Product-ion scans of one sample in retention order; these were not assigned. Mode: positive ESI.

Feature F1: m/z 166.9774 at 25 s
80.9475		100
90.9759		81
89.0589		75
77.0379		43
73.0276		37
91.0537		32
82.9441		29
67.0537		29
87.0436		27
158.9625		22
81.0694		21
79.0536		20
93.0692		18
70.0646		18
71.0482		17
135.0015		17
95.0842		16
65.0378		16
133.0864		13
69.0691		12
80.0539		12
106.0653		11
69.0328		11
73.0636		11
84.0798		11
107.0838		10
109.0993		10
123.0791		10
121.0631		10
120.0804		9
105.0690		9
123.0406		9
97.0645		8
111.0423		8
109.0619		8
71.0857		7

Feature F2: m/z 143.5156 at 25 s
80.9471		100
90.9760		80
89.0591		58
77.0380		37
67.0532		36
73.0280		33
82.9442		30
135.0012		29
87.0431		28
91.0532		26
81.0691		23
70.0649		22
133.0847		20
79.0531		16
93.0684		16
69.0694		15
71.0481		15
95.0844		15
65.0378		14
105.0684		14
88.0752		12
123.0796		11
106.0636		11
109.1004		11
107.0842		11
123.0417		11
111.0437		9
119.0850		9
62.9809		9
113.0589		9
69.0333		7
80.0517		7
115.0530		7
97.0625		7
82.0635		7
73.0640		7

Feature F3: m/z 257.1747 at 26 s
80.9470		100
90.9759		68
89.0586		67
216.9210		42
226.9497		41
77.0384		41
82.9444		39
87.0431		33
67.0536		32
91.0534		29
73.0277		25
135.0020		24
81.0689		22
79.0534		22
70.0649		21
93.0689		21
158.9632		21
133.0862		20
123.0802		19
65.0374		16
95.0844		15
71.0478		15
123.0409		14
99.0433		11
69.0699		11
97.0642		11
107.0858		11
121.0989		10
105.0686		10
208.8898		9
218.9183		9
124.0779		9
83.0839		9
73.0638		9
120.0819		9
183.0342		9

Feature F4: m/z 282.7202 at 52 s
62.9286		100
64.9263		35
77.0383		19
91.0537		15
65.0381		14
69.0682		10
81.0690		10
90.9765		10
79.0540		8
190.9105		8
107.0476		7
67.0537		6
72.9365		6
158.9630		6
73.0275		5

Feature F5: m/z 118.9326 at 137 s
62.9284		100
64.9266		39
77.0384		25
91.0533		20
67.0531		15
79.0536		15
65.0377		13
89.0594		13
81.0696		10
87.0434		10
69.0685		10
90.9758		10
70.0650		8
105.0687		7
73.0277		6
107.0482		6
109.0633		6
93.0689		6
112.8944		6
95.0829		6

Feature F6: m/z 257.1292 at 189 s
62.9285		100
77.0380		40
64.9264		33
67.0533		26
71.0485		24
91.0534		21
81.0701		21
89.0582		19
79.0529		18
123.0801		15
95.0851		14
69.0690		13
105.0687		11
93.0702		11
73.0275		10
87.0434		9
190.9115		9
70.0638		9
128.0609		8
90.9764		7
65.0383		7
117.0679		7
119.0840		7
155.0693		7
113.0603		7
69.0333		7
97.0636		7
121.0962		6
112.8949		6
107.0853		6
158.9639		6
72.9356		6
133.0985		6
106.0656		6
78.0441		6
94.0662		6

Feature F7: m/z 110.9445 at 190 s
62.9284		100
77.0376		44
64.9269		38
79.0536		29
91.0538		29
67.0532		28
105.0680		19
81.0691		18
87.0430		17
95.0847		16
71.0480		14
65.0384		13
89.0582		12
97.0637		12
90.9761		12
93.0684		11
101.0589		11
69.0684		10
73.0270		10
70.0655		9
107.0487		9
109.0982		9
84.9599		8
85.0642		8
80.0517		8
107.0811		7
99.0434		7
85.0276		6
73.0642		6
109.0634		5

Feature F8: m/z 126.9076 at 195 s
62.9226		100
64.9204		42
77.0312		32
91.0454		19
67.0479		19
71.0420		17
79.0464		16
69.0633		14
90.9665		13
89.0503		13
81.0617		13
93.0603		13
65.0319		12
123.0677		12
73.0211		12
87.0347		12
107.0380		10
97.0555		10
70.0591		9
72.9303		8
105.0588		8
107.0745		8
94.0562		7
95.0397		7
119.0729		7
121.0865		7
95.0766		7
121.0509		7
117.0581		6
109.0538		5
84.0732		5
80.9395		5
103.0424		5

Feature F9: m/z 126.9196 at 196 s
62.9285		100
64.9269		38
77.0379		35
71.0483		22
79.0534		22
67.0539		21
91.0525		21
81.0695		19
89.0581		17
65.0377		16
93.0687		13
73.0273		12
105.0697		12
90.9766		11
87.0428		11
83.0472		11
80.0483		10
69.0694		9
97.0633		9
95.0858		9
70.0641		9
123.0800		8
94.0662		8
109.1007		7
67.9342		7
119.0840		7
109.0712		6
115.0529		6
107.0835		6
106.0653		6
112.8961		6
69.0328		6
85.0265		6
101.0584		5
80.9474		5

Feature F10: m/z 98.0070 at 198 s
62.9284		100
77.0386		49
64.9266		39
89.0588		27
91.0536		26
67.0534		23
79.0534		23
71.0490		18
93.0691		18
87.0437		16
90.9758		16
95.0840		14
69.0696		12
65.0382		12
81.0694		11
73.0276		10
80.0500		10
85.0286		8
70.0637		7
84.0817		6
69.0327		6
84.9584		5

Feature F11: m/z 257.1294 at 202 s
62.9284		100
77.0381		45
64.9263		33
67.0533		28
91.0535		25
89.0585		23
81.0697		19
71.0485		17
73.0272		16
90.9754		16
69.0693		13
65.0377		13
95.0845		12
79.0537		12
93.0694		12
87.0432		12
97.0644		10
123.0787		9
115.0529		9
105.0693		8
99.0452		8
70.0637		8
69.0328		7
112.8962		7
80.0495		7
71.0847		7
133.0856		7
84.0799		6
119.0828		6
155.0688		6
80.9469		6
128.0605		6
107.0492		6
107.0849		6
96.9224		5
101.0593		5

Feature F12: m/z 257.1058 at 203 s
62.9227		100
64.9207		42
77.0313		37
67.0477		33
79.0465		30
71.0419		24
65.0322		21
91.0452		20
81.0614		20
89.0513		20
87.0357		18
73.0212		14
69.0638		14
133.0764		11
80.0429		11
123.0681		11
93.0603		11
105.0594		11
83.0406		11
190.8954		10
95.0764		10
70.0577		9
80.9402		9
109.0908		9
90.9676		9
98.9746		8
119.0737		8
99.0342		7
115.0427		7
95.0400		7
72.9298		7
107.0735		6
101.0498		6
83.0779		6
106.9407		6
84.9515		6

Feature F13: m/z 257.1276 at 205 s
62.9285		100
64.9266		38
77.0381		35
67.0533		32
79.0537		31
91.0531		31
89.0589		24
87.0438		20
105.0690		18
81.0686		17
65.0373		16
71.0486		15
93.0689		14
123.0793		13
97.0643		13
73.0283		12
71.0852		12
107.0840		11
95.0840		10
69.0697		9
85.0275		9
155.0715		9
119.0850		9
70.0642		9
69.0330		9
98.9838		8
133.0845		8
101.0589		8
99.0429		8
115.0524		8
139.9148		8
83.0844		7
128.0615		7
95.0498		7
90.9756		7
94.0650		7

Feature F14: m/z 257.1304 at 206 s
62.9285		100
64.9268		47
77.0383		32
79.0540		29
91.0532		26
67.0533		25
71.0476		24
81.0694		22
89.0591		21
65.0386		19
87.0430		19
105.0686		15
93.0691		15
69.0692		15
90.9752		14
73.0279		14
101.0589		12
119.0838		12
190.9103		11
95.0499		10
70.0654		10
107.0483		10
95.0836		10
109.0644		9
155.0691		8
133.0836		8
80.0497		8
121.0899		8
97.0639		7
115.0525		7
123.0810		7
98.9829		7
135.0789		7
128.0614		6
111.0820		6
93.0567		6

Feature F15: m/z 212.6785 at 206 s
62.9284		100
64.9266		34
77.0376		33
79.0538		32
91.0536		30
67.0536		28
89.0590		25
71.0481		22
87.0436		21
90.9755		15
81.0690		15
123.0800		13
69.0701		13
73.0279		12
93.0686		11
65.0378		10
95.0850		9
97.0633		9
95.0479		8
73.0637		8
115.0524		8
80.0514		8
119.0840		8
155.0689		7
70.0648		7
107.0839		7
98.9811		7
133.0852		7
80.9725		7
105.0688		6
121.0997		6
109.0997		6
101.0591		6
60.0805		6
121.0656		6
120.0819		6

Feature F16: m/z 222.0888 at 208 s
62.9284		100
77.0375		44
64.9269		41
91.0537		32
89.0592		28
67.0534		23
79.0535		23
87.0435		19
71.0488		18
95.0849		17
69.0683		15
90.9753		14
93.0679		14
81.0690		13
73.0643		12
105.0686		12
65.0387		12
123.0776		10
97.0648		10
73.0277		10
70.0656		9
109.1003		8
95.0507		8
107.0839		8
72.9371		8
94.0662		8
155.0684		8
133.0847		7
68.0499		7
98.9837		7
80.9735		7
69.0345		7
119.0832		7
84.0802		7
115.0515		7
84.9591		7

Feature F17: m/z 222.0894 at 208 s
62.9285		100
64.9265		41
77.0379		38
91.0533		24
89.0591		23
81.0695		21
67.0537		20
87.0436		18
79.0533		18
71.0486		16
133.0844		15
93.0693		15
95.0856		14
73.0278		14
123.0796		13
65.0377		12
90.9758		12
97.0647		11
70.0664		11
69.0694		11
105.0701		10
106.0643		8
190.9104		8
98.9833		8
119.0860		8
95.0512		8
83.0868		8
109.0662		7
94.0637		7
129.0689		7
115.0515		7
112.8948		7
103.0499		7
107.0840		6
139.9124		6
107.0483		6

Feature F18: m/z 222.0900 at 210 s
62.9283		100
64.9263		41
91.0535		31
67.0538		28
77.0380		28
89.0591		22
81.0690		20
79.0535		17
69.0693		16
71.0480		15
73.0277		13
65.0386		12
105.0686		10
123.0796		10
107.0830		10
87.0424		10
90.9753		9
98.9847		9
69.0332		9
95.0836		9
190.9110		9
128.0595		9
80.0517		9
109.0990		8
155.0702		8
109.0680		8
72.9359		7
107.0491		7
72.0804		7
129.0680		7
117.0655		6
70.0652		6
97.0643		6
64.9768		6
94.0670		6
115.0520		6

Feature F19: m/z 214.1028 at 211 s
62.9285		100
77.0379		39
64.9264		35
79.0530		32
67.0538		27
91.0538		27
81.0695		25
89.0587		22
69.0696		21
87.0437		18
93.0697		18
71.0477		17
73.0283		16
123.0805		15
65.0386		15
90.9763		14
105.0676		14
95.0845		12
80.0499		11
155.0682		10
70.0644		10
80.9723		9
119.0856		8
97.0635		8
133.0844		8
94.0658		8
71.0844		8
83.0496		7
99.0433		7
149.0591		7
109.0993		7
98.9823		7
190.9093		7
121.1002		7
107.0838		7
103.0524		7

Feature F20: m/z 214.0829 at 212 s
62.9226		100
64.9211		44
77.0307		37
67.0473		32
89.0507		30
79.0464		30
91.0454		23
81.0614		21
71.0419		20
95.0759		17
105.0588		16
73.0210		15
98.9738		15
155.0546		15
65.0327		14
70.0582		14
87.0356		13
69.0619		13
93.0595		12
123.0669		11
90.9669		11
109.0897		9
94.0553		9
109.0570		9
97.0551		9
80.9401		8
139.8995		8
83.0411		8
119.0725		8
99.0344		8
80.0490		7
80.0408		7
190.8936		7
69.0269		7
111.0681		7
133.0706		6

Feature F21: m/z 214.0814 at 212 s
62.9224		100
77.0307		45
64.9203		41
67.0471		36
79.0462		27
89.0505		27
81.0612		26
91.0441		24
71.0418		23
95.0755		21
93.0604		18
69.0626		18
133.0710		15
105.0579		14
123.0674		14
73.0215		13
87.0352		12
90.9675		12
65.0320		12
84.0716		10
98.9741		10
69.0274		9
155.0523		9
80.0431		9
83.0403		9
72.9292		9
107.0742		8
133.0836		8
97.0550		8
121.0878		8
129.0555		7
80.9397		7
95.0439		7
109.0581		7
107.0373		7
119.0720		7

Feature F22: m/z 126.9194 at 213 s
62.9286		100
64.9264		37
77.0380		34
79.0541		33
67.0539		26
81.0702		25
89.0588		25
91.0531		23
71.0493		22
87.0435		18
98.9837		17
123.0787		17
73.0278		15
90.9763		14
70.0639		13
93.0689		13
107.0839		13
105.0684		12
65.0382		12
97.0633		10
69.0682		10
95.0843		10
80.0542		9
83.0854		9
95.0491		8
119.0841		8
85.0266		6
117.0680		6
94.0642		6
101.0588		6
109.0665		6
109.0987		6
88.0758		5
111.0796		5
71.9288		5

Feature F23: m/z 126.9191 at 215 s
62.9284		100
64.9268		46
77.0376		39
67.0535		34
89.0592		30
91.0537		29
65.0381		26
69.0692		24
71.0487		23
95.0838		20
79.0540		19
87.0438		19
73.0282		18
81.0695		17
70.0649		16
105.0690		15
90.9760		14
123.0797		14
93.0685		14
107.0835		10
98.9844		10
80.0516		10
109.1002		9
119.0845		8
80.9734		8
69.0331		8
109.0650		8
115.0545		7
113.0581		7
84.0789		7
97.0633		6
84.9589		6
85.0275		6
95.0591		6
82.0673		6
101.0579		6

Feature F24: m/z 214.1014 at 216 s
62.9286		100
64.9265		41
77.0377		37
67.0537		33
91.0539		31
89.0588		28
79.0531		28
81.0692		23
71.0486		22
65.0376		22
98.9837		22
87.0431		16
90.9762		15
73.0284		14
95.0843		14
69.0691		14
123.0799		13
93.0693		12
70.0650		11
97.0657		11
80.9722		10
105.0688		10
113.0591		10
109.0666		9
119.0842		8
101.0593		8
107.0487		8
72.9363		8
155.0704		8
84.9588		7
109.1007		7
190.9113		7
115.0545		7
107.0836		6
69.0328		6
106.0671		6

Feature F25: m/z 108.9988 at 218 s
62.9283		100
77.0384		43
64.9264		40
89.0591		35
91.0533		34
67.0535		29
71.0487		25
81.0689		24
79.0539		23
87.0435		20
105.0689		15
80.0523		14
70.0639		13
107.0837		12
69.0327		12
69.0694		12
73.0286		11
65.0384		11
93.0667		9
98.9833		9
95.0846		9
68.0486		9
73.0637		8
101.0592		8
90.9757		8
83.0477		8
84.0809		7
106.0656		7
85.0279		7
97.0657		6
95.0496		6
107.0481		6
80.9473		6
94.0642		6

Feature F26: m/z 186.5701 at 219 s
62.9283		100
77.0378		45
64.9267		40
67.0539		32
89.0590		31
79.0538		30
91.0537		29
71.0491		26
87.0435		22
69.0696		17
93.0695		16
95.0849		15
81.0685		13
105.0689		13
123.0797		12
97.0639		12
101.0597		11
70.0643		11
65.0388		11
107.0479		9
73.0275		9
115.0526		9
83.0854		8
108.0795		8
99.0424		8
80.0524		8
83.0487		8
107.0849		8
109.0663		8
95.0499		8
94.0648		8
109.1002		8
119.0840		7
106.0665		7
71.0842		7
155.0715		7

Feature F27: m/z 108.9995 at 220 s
62.9287		100
77.0378		37
89.0589		34
67.0532		30
64.9268		29
91.0531		27
79.0535		26
87.0435		22
71.0492		22
65.0378		19
81.0689		19
93.0690		17
70.0649		16
105.0691		15
97.0642		13
90.9751		13
69.0695		12
73.0274		12
95.0849		10
101.0596		9
107.0477		8
98.9824		7
80.9478		7
67.9334		7
83.0843		7
80.0523		7
107.0841		6
84.9597		6
64.9763		6
63.0229		6
68.0511		6
106.0646		5
94.0634		5

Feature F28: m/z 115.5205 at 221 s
62.9222		100
64.9198		34
77.0305		32
89.0503		30
81.0619		25
91.0437		25
69.0623		23
79.0455		20
67.0468		20
71.0416		19
73.0204		19
65.0314		17
87.0344		16
70.0580		15
95.0747		13
98.9738		11
105.0591		10
94.0546		9
69.0258		9
90.9672		9
101.0488		9
109.0892		8
93.0590		8
107.0748		8
106.0552		8
95.0391		7
109.0619		7
73.0568		7
80.0419		7
84.9506		7
71.0772		6
80.9383		6
80.9646		6
102.0550		6
97.0571		5
92.0443		5

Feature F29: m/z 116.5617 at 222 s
62.9286		100
77.0379		61
64.9270		40
89.0591		37
79.0535		31
91.0539		27
70.0650		27
71.0486		23
87.0434		20
67.0538		20
98.9838		18
69.0698		18
81.0688		18
65.0384		17
90.9761		15
93.0682		14
95.0856		12
115.0541		11
80.0531		10
105.0688		9
73.0277		9
82.0639		9
88.0745		8
107.0842		8
84.9582		8
109.0627		8
71.0847		8
109.1015		8
85.0283		7
81.0327		7
101.0591		7
95.0479		7
97.0646		7
64.9763		7
60.0446		7
72.0799		7

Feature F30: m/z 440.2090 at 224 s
62.9286		100
77.0378		35
91.0534		32
89.0585		30
67.0538		30
70.0645		29
64.9265		25
81.0693		19
71.0488		17
87.0443		17
79.0531		15
155.0710		14
71.0857		14
69.0697		14
93.0698		13
123.0802		12
65.0381		12
168.1380		11
119.0831		11
101.0591		11
95.0847		11
98.9822		10
90.9758		10
310.2139		9
88.0754		9
73.0273		9
105.0688		8
95.0486		8
133.0834		7
190.9101		7
80.0546		7
80.9736		7
106.0714		6
107.0842		6
113.0594		6
83.0847		6

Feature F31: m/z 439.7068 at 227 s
62.9282		100
77.0377		49
67.0534		44
64.9267		44
89.0591		40
71.0489		26
91.0539		26
70.0645		25
81.0692		22
93.0692		21
79.0543		20
90.9755		17
98.9832		17
69.0695		17
87.0437		16
105.0695		15
73.0282		14
95.0840		13
80.0526		13
133.0862		13
65.0375		12
73.0644		12
88.0750		12
119.0843		10
123.0802		10
97.0639		10
101.0584		9
69.0335		9
83.0493		8
84.0825		8
68.0498		8
99.0440		7
102.0684		7
71.0846		7
168.1357		7
109.1006		7

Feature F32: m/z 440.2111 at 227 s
62.9286		100
64.9269		40
77.0381		34
89.0590		32
67.0536		31
91.0537		23
79.0534		22
87.0437		21
69.0700		19
70.0649		19
71.0489		16
93.0668		15
65.0384		14
95.0848		12
98.9834		12
81.0685		12
73.0281		12
90.9759		11
69.0328		10
97.0643		10
107.0492		9
119.0841		9
123.0789		9
88.0751		8
80.0515		8
101.0601		8
81.0327		8
99.0431		8
133.0843		7
155.0692		7
109.0636		7
83.0483		7
168.1379		7
71.0844		6
80.9725		6
107.0850		6

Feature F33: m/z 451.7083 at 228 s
62.9286		100
89.0592		37
77.0384		36
64.9267		32
91.0541		28
81.0695		26
67.0535		25
70.0647		21
79.0538		20
95.0850		17
73.0277		16
71.0483		16
65.0384		14
123.0789		13
87.0433		13
95.0487		11
98.9829		11
90.9747		10
80.9731		10
69.0687		10
133.0858		10
105.0685		10
119.0836		10
97.0643		9
101.0595		9
115.0536		9
93.0694		9
80.0528		9
109.0999		9
83.0860		8
139.9145		8
69.0322		8
155.0679		7
88.0753		7
94.0642		7
130.0644		7

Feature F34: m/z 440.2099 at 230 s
62.9287		100
89.0591		50
64.9265		47
77.0382		46
67.0536		36
81.0692		33
79.0531		31
70.0644		28
91.0534		27
87.0431		25
71.0480		19
93.0695		18
73.0277		18
69.0692		17
123.0796		15
95.0849		14
105.0690		14
90.9765		13
94.0646		13
88.0749		13
119.0843		12
80.0504		11
65.0382		10
69.0332		10
107.0852		10
109.0635		9
155.0684		9
133.0840		8
109.0988		8
84.0803		8
98.9835		8
97.0649		8
84.9597		8
168.1364		8
122.9232		7
72.0816		7

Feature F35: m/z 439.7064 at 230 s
62.9286		100
89.0592		43
70.0648		36
64.9266		34
77.0380		32
67.0537		29
95.0848		19
91.0535		19
79.0530		19
69.0695		19
81.0691		18
87.0434		17
71.0490		17
123.0795		14
90.9756		14
65.0389		14
73.0272		12
93.0677		12
88.0753		12
133.0848		11
71.0855		11
80.0524		11
99.0426		10
119.0846		9
145.0993		8
84.0798		7
105.0683		7
68.0481		7
85.0642		7
101.0596		6
93.0572		6
107.0824		6
84.9589		6
73.0649		6
168.1371		6
155.0669		6

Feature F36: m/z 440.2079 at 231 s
62.9285		100
89.0593		48
67.0534		44
77.0379		43
70.0640		43
64.9267		42
79.0537		32
71.0486		31
91.0537		25
87.0433		25
81.0689		20
69.0684		19
95.0841		15
73.0275		14
93.0688		13
65.0381		12
97.0632		12
80.0539		11
168.1375		11
107.0846		11
133.0844		10
80.9486		10
71.0836		10
90.9752		9
115.0547		9
123.0801		9
105.0683		9
101.0587		8
88.0750		8
109.0997		8
68.0500		8
112.8964		8
139.9140		8
81.0324		8
73.0634		8
84.9586		8

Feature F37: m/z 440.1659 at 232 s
62.9223		100
77.0308		51
64.9202		49
70.0572		48
89.0502		41
67.0465		36
87.0344		35
91.0445		32
81.0614		28
69.0626		26
79.0456		25
71.0418		25
65.0320		23
105.0593		21
73.0205		17
93.0593		16
88.0657		15
123.0674		14
83.0761		14
90.9676		14
95.0758		13
168.1194		13
107.0742		12
133.0724		11
71.0779		10
80.0469		10
139.8992		9
119.0726		9
155.0548		9
97.0548		9
84.9507		9
109.0892		8
133.0863		8
101.0477		8
99.0332		8
117.0557		8

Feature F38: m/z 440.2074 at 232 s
62.9286		100
70.0647		51
89.0590		45
91.0534		39
67.0533		34
77.0382		34
79.0537		32
64.9266		30
71.0488		26
81.0693		25
95.0848		20
93.0683		20
87.0442		19
168.1383		18
69.0700		18
105.0687		18
73.0273		16
123.0800		15
107.0842		15
65.0374		14
88.0748		13
101.0581		13
133.0839		11
90.9752		10
98.9827		10
133.0992		10
121.0972		10
71.0851		9
107.0699		9
97.0638		8
95.0476		8
69.0331		8
107.0485		8
119.0817		8
128.0599		7
155.0697		7

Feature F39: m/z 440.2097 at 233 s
62.9287		100
70.0644		56
89.0593		42
64.9266		42
77.0381		41
67.0539		31
79.0537		27
69.0694		24
88.0747		23
71.0485		22
168.1371		20
81.0695		20
87.0433		20
91.0543		18
90.9761		18
123.0798		17
65.0378		16
105.0697		15
71.0851		14
93.0685		14
95.0843		14
80.0526		11
73.0280		11
101.0597		11
107.0834		10
115.0535		10
133.0851		10
109.0990		9
139.9137		9
97.0639		8
99.0423		8
84.9575		8
155.0697		7
98.9833		7
119.0841		7
106.0654		7

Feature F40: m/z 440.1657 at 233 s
62.9224		100
70.0580		94
89.0499		52
79.0459		39
67.0467		38
64.9203		33
91.0441		31
77.0302		31
81.0612		28
88.0675		24
168.1205		20
87.0348		20
95.0761		16
71.0419		16
69.0619		16
105.0584		15
90.9661		14
93.0605		14
71.0779		13
80.0428		12
123.0674		12
133.0716		12
73.0205		12
83.0762		12
68.0421		11
65.0309		11
94.0551		10
115.0417		9
109.0594		8
119.0730		8
95.0430		8
97.0541		8
101.0482		8
107.0381		8
80.9392		8
69.0277		8

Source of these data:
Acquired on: 6540 Q-TOF LC/MS
Preparation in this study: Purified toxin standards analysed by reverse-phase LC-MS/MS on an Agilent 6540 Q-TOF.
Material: azaspiracid AZA-34
Run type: standard
Study: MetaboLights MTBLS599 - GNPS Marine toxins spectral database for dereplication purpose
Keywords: GNPS Metabolomics MetaboLights
MassIVE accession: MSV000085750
